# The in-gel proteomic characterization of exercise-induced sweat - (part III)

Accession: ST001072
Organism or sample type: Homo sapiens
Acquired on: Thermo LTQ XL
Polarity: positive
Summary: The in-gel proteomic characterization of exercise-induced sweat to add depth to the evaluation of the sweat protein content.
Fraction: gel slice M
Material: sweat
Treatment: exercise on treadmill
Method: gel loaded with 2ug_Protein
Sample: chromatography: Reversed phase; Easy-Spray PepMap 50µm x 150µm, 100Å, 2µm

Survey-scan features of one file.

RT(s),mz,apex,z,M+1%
3519,369.262,1.7e4,-,-
3525,371.227,3.1e4,-,-
3525,581.424,2.6e4,1,39
3525,353.342,6.8e3,-,-
3541,707.453,7.0e3,-,-
3550,603.408,2.0e4,-,-
3550,779.512,5.8e3,-,-
3550,765.495,4.3e3,-,-
3558,823.537,7.8e3,1,48
3558,581.364,1.2e3,-,-
3567,661.449,3.9e3,-,-
3575,563.375,8.2e3,1,28
3575,619.401,6.5e3,1,33
3575,677.442,6.1e3,1,33
3575,838.551,5.3e3,-,-
3575,505.333,4.0e3,1,28
3575,936.673,3.7e3,-,-
3575,561.359,1.6e3,-,-
3575,926.605,1.2e3,-,-
3575,503.317,1.1e3,-,-
3575,398.240,7.9e2,-,-
3584,904.618,1.0e4,-,-
3584,948.684,7.9e3,-,-
3584,994.714,5.7e3,-,-
3584,1095.778,2.3e3,-,-
3584,1270.919,2.1e3,-,-
3592,1080.795,2.8e4,1,61
3592,1006.722,1.2e4,1,60
3592,1086.754,7.1e3,-,-
3592,1013.693,6.1e2,-,-
3601,639.627,1.4e4,1,54
3601,1052.757,6.2e3,-,-
3601,1122.772,4.8e3,-,-
3601,1153.822,2.6e3,-,-
3601,1166.796,1.3e3,1,83
3601,635.397,7.5e2,-,-
3609,381.279,1.9e4,1,21
3609,643.586,4.0e3,-,-
3609,383.294,3.9e3,-,-
3609,674.503,3.2e3,-,-
3609,441.296,2.5e3,-,-
3609,365.284,2.4e3,-,-
3609,616.462,1.6e3,-,-
3609,379.263,1.3e3,-,-
3609,730.530,1.3e3,-,-
3609,1148.327,1.1e3,-,-
3609,389.250,9.0e2,-,-
3618,1108.791,3.7e4,1,66
3618,371.162,6.0e3,-,-
3618,440.267,5.9e3,-,-
3618,397.274,4.7e3,-,-
3618,407.300,4.4e3,-,-
3618,445.222,4.3e3,-,-
3618,357.147,3.8e3,-,-
3618,531.142,3.1e3,-,-
3618,411.122,3.0e3,-,-
3618,607.174,2.9e3,-,-
3618,355.266,2.3e3,-,-
3618,419.314,1.7e3,-,-
3618,357.281,1.7e3,-,-
3618,475.377,1.7e3,-,-
3618,1254.889,1.7e3,-,-
3618,425.310,1.6e3,-,-
3618,620.435,9.2e2,-,-
3618,380.318,5.8e2,-,-
3626,371.101,2.7e4,1,22
3626,1197.884,2.1e4,-,-
3626,1034.718,6.4e3,-,-
3626,447.292,2.8e3,-,-
3626,731.535,1.3e3,-,-
3634,1078.744,1.1e4,1,57
3634,559.130,9.0e3,-,-
3634,410.167,4.0e3,-,-
3634,401.166,3.7e3,-,-
3634,442.192,2.1e3,-,-
3642,951.815,1.2e4,-,-
3642,947.152,1.1e4,-,-
3642,897.441,9.9e3,-,-
3642,499.747,6.2e3,-,-
3642,395.257,2.3e3,-,-
3659,709.870,2.0e3,-,-
3659,419.994,1.5e3,-,-
3667,712.249,5.0e3,-,-
3667,1116.579,3.5e3,-,-
3667,467.204,2.5e3,-,-
3667,988.150,1.9e3,-,-
3683,732.883,1.3e3,-,-
3688,382.043,1.7e3,-,-
3691,393.297,1.1e4,-,-
3691,930.484,2.6e3,-,-
3698,420.991,1.4e3,-,-
3700,563.375,5.0e3,-,-
3700,1521.934,1.6e3,-,-
3702,541.393,3.8e3,-,-
3702,667.175,2.0e3,-,-
3703,367.992,3.2e3,-,-
3703,989.427,3.2e3,-,-
3703,989.881,2.4e3,-,-
3703,891.228,1.8e3,-,-
3704,413.265,3.6e3,-,-
3704,441.296,1.2e3,-,-
3706,908.642,3.0e3,-,-
3706,991.428,2.7e3,-,-
3706,908.559,2.5e3,-,-
3706,777.766,2.2e3,-,-
3708,837.517,2.6e3,-,-
3708,907.391,1.6e3,-,-
3708,382.043,1.6e3,-,-
3710,778.980,3.5e3,-,-
3710,1384.214,2.4e3,-,-
3710,838.825,2.2e3,-,-
3710,837.437,1.7e3,-,-
3710,414.269,1.3e3,-,-
3710,433.046,1.1e3,-,-
3713,838.748,4.7e3,-,-
3713,907.227,3.1e3,-,-
3713,394.300,2.9e3,-,-
3713,906.975,2.2e3,2,103
3713,1006.613,2.2e3,-,-
3717,837.593,3.4e3,-,-
3717,837.363,2.1e3,-,-
3719,777.837,1.9e3,-,-
3721,837.671,2.5e3,-,-
3728,777.621,2.1e3,-,-
3733,759.223,6.9e2,-,-
3733,477.000,5.3e2,-,-
3745,352.339,1.2e3,-,-
3745,549.022,7.6e2,-,-
3753,637.092,8.6e2,-,-
3753,393.408,6.3e2,-,-
3759,832.239,9.5e2,1,66
3759,413.362,6.7e2,-,-
3759,654.141,5.6e2,-,-
3764,409.440,7.3e2,-,-
3764,476.381,7.2e2,-,-
3766,419.314,6.9e2,-,-
3770,352.871,5.7e2,-,-
3771,431.891,1.2e3,-,-
3771,371.118,1.0e3,-,-
3771,368.968,8.4e2,-,-
3773,374.097,1.1e3,-,-
3773,363.022,7.4e2,-,-
3774,727.162,1.2e3,-,-
3774,669.175,8.2e2,-,-
3774,357.830,8.0e2,-,-
3777,350.787,1.7e3,-,-
3777,755.247,1.1e3,-,-
3778,433.081,1.1e3,-,-
3778,966.249,9.1e2,-,-
3784,832.240,9.3e2,-,-
3787,351.894,8.4e2,-,-
3788,350.810,1.2e3,-,-
